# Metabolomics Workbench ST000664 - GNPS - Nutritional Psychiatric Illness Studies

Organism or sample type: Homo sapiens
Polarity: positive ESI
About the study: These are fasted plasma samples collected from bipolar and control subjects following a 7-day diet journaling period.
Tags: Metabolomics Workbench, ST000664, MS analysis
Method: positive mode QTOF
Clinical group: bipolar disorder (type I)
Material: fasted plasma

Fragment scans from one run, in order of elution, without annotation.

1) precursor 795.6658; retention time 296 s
  117.091 <51>
  175.133 <72>
  233.174 <58>
  291.217 <39>
  483.350 <999>
  778.637 <341>
  795.665 <591>

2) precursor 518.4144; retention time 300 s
  83.087 <47>
  100.114 <614>
  369.355 <63>
  419.314 <43>
  458.298 <35>
  460.371 <49>
  460.425 <38>
  483.363 <130>
  483.399 <43>
  518.418 <999>

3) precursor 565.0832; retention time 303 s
  116.969 <34>
  195.036 <263>
  268.951 <23>
  310.997 <45>
  329.007 <128>
  353.039 <24>
  371.054 <999>
  565.086 <121>

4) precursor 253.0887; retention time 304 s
  59.063 <453>
  88.938 <37>
  114.954 <32>
  116.969 <742>
  134.978 <58>
  152.990 <26>
  195.037 <999>
  253.092 <101>

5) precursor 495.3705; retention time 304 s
  59.061 <35>
  115.045 <31>
  125.060 <122>
  153.055 <296>
  169.050 <68>
  301.084 <30>
  393.033 <34>
  413.264 <71>
  419.352 <999>
  477.472 <38>

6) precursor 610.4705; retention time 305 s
  165.090 <286>
  355.069 <51>
  431.387 <999>
  593.415 <23>
  593.454 <39>
  610.464 <552>

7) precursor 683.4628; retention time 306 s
  59.064 <68>
  195.043 <77>
  494.382 <96>
  511.217 <125>
  564.299 <59>
  622.317 <102>
  623.300 <195>
  623.327 <146>
  666.439 <80>
  683.470 <999>

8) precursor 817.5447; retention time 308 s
  179.106 <78>
  219.173 <233>
  470.228 <108>
  526.293 <68>
  632.328 <73>
  688.396 <291>
  713.492 <56>
  744.459 <115>
  800.520 <145>
  817.553 <999>

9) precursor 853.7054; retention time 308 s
  233.173 <92>
  291.220 <82>
  541.393 <999>
  697.537 <73>
  698.529 <69>
  795.510 <91>
  835.623 <80>
  836.662 <150>
  836.698 <192>
  853.713 <637>

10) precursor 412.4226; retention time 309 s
  59.063 <420>
  100.113 <300>
  148.889 <208>
  217.020 <809>
  218.022 <999>
  232.981 <839>
  293.006 <886>
  311.023 <266>
  352.046 <635>
  412.422 <350>

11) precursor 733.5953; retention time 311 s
  184.074 <346>
  675.545 <999>
  733.595 <107>

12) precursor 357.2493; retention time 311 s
  118.923 <97>
  162.946 <316>
  180.967 <88>
  222.016 <86>
  240.030 <96>
  264.272 <106>
  340.351 <127>
  348.240 <219>
  348.252 <144>
  357.250 <999>

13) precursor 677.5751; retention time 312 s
  125.000 <27>
  184.074 <999>
  185.077 <343>
  186.078 <154>
  659.534 <35>

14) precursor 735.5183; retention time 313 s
  184.072 <241>
  185.076 <77>
  514.458 <41>
  552.457 <62>
  617.173 <67>
  638.437 <48>
  676.539 <145>
  676.565 <60>
  677.550 <999>
  697.523 <61>

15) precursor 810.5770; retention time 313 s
  184.075 <174>
  616.176 <125>
  750.461 <53>
  750.487 <49>
  752.522 <999>
  792.581 <21>

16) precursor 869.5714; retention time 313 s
  184.073 <230>
  675.544 <999>
  869.571 <168>

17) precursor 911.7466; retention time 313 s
  117.092 <39>
  175.132 <85>
  233.176 <51>
  291.215 <47>
  349.261 <28>
  599.433 <999>
  675.536 <43>
  697.519 <36>
  894.721 <327>
  911.750 <823>

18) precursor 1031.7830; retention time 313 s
  184.084 <34>
  492.465 <35>
  675.578 <33>
  694.507 <78>
  694.533 <32>
  694.665 <33>
  697.510 <33>
  697.559 <25>
  699.537 <25>
  1031.788 <999>

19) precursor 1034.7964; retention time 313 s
  514.450 <29>
  636.448 <22>
  638.441 <191>
  695.297 <23>
  697.529 <999>
  698.509 <45>
  698.550 <45>
  1034.790 <455>

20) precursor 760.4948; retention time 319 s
  184.074 <274>
  185.077 <39>
  701.559 <94>
  702.563 <999>

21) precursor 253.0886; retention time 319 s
  59.063 <386>
  88.937 <26>
  114.953 <21>
  116.969 <676>
  134.978 <55>
  152.989 <22>
  195.037 <999>
  253.089 <104>

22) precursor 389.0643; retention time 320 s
  116.968 <303>
  134.979 <36>
  195.037 <999>
  371.055 <194>
  389.066 <48>

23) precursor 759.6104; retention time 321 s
  184.074 <332>
  701.559 <999>
  759.606 <145>

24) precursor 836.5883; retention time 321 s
  184.073 <116>
  776.492 <22>
  778.539 <999>
  836.591 <171>

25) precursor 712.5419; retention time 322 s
  184.074 <483>
  540.476 <386>
  664.464 <430>
  665.461 <33>
  665.493 <38>
  683.555 <25>
  699.363 <21>
  701.561 <999>
  702.560 <83>
  712.534 <407>

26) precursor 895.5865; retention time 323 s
  184.074 <205>
  701.560 <999>
  895.580 <220>

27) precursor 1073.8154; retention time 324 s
  540.471 <41>
  582.249 <22>
  583.237 <22>
  664.467 <208>
  723.538 <999>
  724.161 <22>
  724.552 <52>
  1013.630 <41>
  1055.824 <45>
  1073.813 <509>

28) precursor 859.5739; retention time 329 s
  59.063 <23>
  184.074 <71>
  623.497 <32>
  723.533 <16>
  742.446 <13>
  797.478 <55>
  799.523 <233>
  801.563 <126>
  801.646 <21>
  859.577 <999>

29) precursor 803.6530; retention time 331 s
  146.981 <81>
  184.073 <418>
  598.492 <177>
  619.464 <154>
  620.468 <836>
  704.514 <64>
  743.473 <139>
  744.463 <975>
  800.949 <59>
  803.655 <999>

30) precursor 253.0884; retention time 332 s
  59.063 <409>
  88.938 <28>
  114.954 <23>
  116.969 <703>
  134.979 <58>
  152.991 <24>
  195.037 <999>
  253.091 <108>

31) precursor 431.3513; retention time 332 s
  116.970 <184>
  151.075 <160>
  165.055 <117>
  165.092 <321>
  166.095 <298>
  167.071 <710>
  195.037 <713>
  207.103 <123>
  237.084 <999>
  403.346 <114>

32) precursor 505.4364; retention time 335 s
  59.063 <999>
  195.036 <71>
  403.361 <23>
  445.360 <71>
  505.436 <382>

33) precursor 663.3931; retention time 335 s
  217.018 <999>
  411.314 <22>
  469.361 <658>
  495.259 <58>
  551.338 <87>
  607.393 <88>
  663.395 <711>

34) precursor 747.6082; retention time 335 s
  184.073 <491>
  689.556 <999>
  729.585 <25>
  747.600 <535>

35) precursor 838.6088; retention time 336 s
  184.074 <112>
  780.553 <999>
  838.609 <153>

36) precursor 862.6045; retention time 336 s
  184.074 <124>
  585.525 <31>
  804.553 <999>
  862.605 <197>

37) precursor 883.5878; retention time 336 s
  184.073 <209>
  689.557 <999>
  825.586 <22>
  883.591 <252>

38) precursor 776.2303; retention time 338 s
  184.072 <261>
  281.052 <136>
  355.070 <348>
  371.100 <325>
  429.089 <181>
  445.119 <156>
  593.452 <946>
  717.442 <999>
  730.535 <468>
  776.235 <820>

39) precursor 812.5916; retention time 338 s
  184.073 <145>
  754.538 <999>
  812.586 <214>

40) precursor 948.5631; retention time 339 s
  184.072 <111>
  754.537 <999>
  948.565 <243>

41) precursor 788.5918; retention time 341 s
  184.074 <170>
  730.538 <999>
  788.590 <172>

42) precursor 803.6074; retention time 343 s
  184.073 <62>
  203.142 <24>
  219.175 <999>
  220.178 <783>
  221.181 <203>
  620.469 <117>
  730.469 <37>
  744.462 <120>
  786.532 <280>

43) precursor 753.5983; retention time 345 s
  146.981 <95>
  184.074 <999>
  548.477 <142>
  569.440 <75>
  569.464 <55>
  570.457 <566>
  574.537 <70>
  693.450 <78>
  694.451 <830>
  736.457 <52>

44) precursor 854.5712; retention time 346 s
  184.074 <182>
  577.518 <268>
  794.503 <6>
  837.545 <29>
  851.823 <8>
  854.565 <999>

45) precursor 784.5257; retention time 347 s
  184.074 <901>
  185.078 <122>
  186.076 <59>
  219.175 <999>
  625.507 <56>
  766.529 <59>
  767.530 <92>
  780.532 <124>
  780.571 <66>
  782.075 <57>

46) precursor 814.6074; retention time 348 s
  184.074 <149>
  756.550 <999>
  814.602 <168>

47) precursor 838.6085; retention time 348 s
  184.074 <122>
  780.554 <999>
  838.602 <202>

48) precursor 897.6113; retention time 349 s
  184.073 <196>
  703.572 <999>
  897.602 <235>

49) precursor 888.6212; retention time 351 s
  184.074 <114>
  830.571 <999>
  888.624 <162>

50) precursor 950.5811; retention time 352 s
  184.073 <104>
  756.554 <999>
  950.581 <240>

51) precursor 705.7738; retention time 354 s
  86.098 <23>
  125.000 <51>
  184.074 <999>
  185.077 <511>
  186.078 <251>
  687.569 <82>
  703.318 <51>

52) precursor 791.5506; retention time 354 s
  184.073 <922>
  185.075 <116>
  608.465 <134>
  619.465 <189>
  704.578 <225>
  732.465 <120>
  743.459 <193>
  780.548 <999>
  781.554 <140>
  784.557 <70>

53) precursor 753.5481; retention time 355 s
  184.074 <999>
  542.492 <244>
  619.472 <100>
  666.477 <276>
  667.479 <113>
  703.572 <749>
  704.574 <398>
  725.551 <940>
  726.560 <643>
  744.457 <101>

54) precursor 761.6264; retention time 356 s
  184.074 <283>
  703.573 <999>

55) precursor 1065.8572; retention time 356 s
  184.074 <235>
  542.497 <40>
  666.476 <264>
  667.465 <32>
  703.571 <999>
  703.631 <37>
  704.576 <108>
  725.549 <870>
  726.563 <126>
  1065.845 <249>

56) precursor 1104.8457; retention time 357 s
  184.074 <184>
  542.496 <174>
  666.488 <149>
  703.573 <999>
  704.577 <317>
  725.548 <916>
  726.562 <370>
  780.537 <98>
  802.531 <123>
  803.531 <110>

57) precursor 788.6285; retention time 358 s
  184.074 <253>
  502.329 <10>
  603.531 <74>
  647.501 <312>
  728.507 <21>
  729.495 <16>
  730.531 <54>
  780.556 <37>
  782.569 <57>
  788.624 <999>

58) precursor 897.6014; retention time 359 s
  184.074 <204>
  703.575 <999>
  782.564 <66>
  897.603 <168>

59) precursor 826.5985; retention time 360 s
  184.074 <213>
  768.554 <999>
  826.597 <480>

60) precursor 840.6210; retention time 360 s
  184.074 <129>
  782.567 <999>
  840.620 <147>
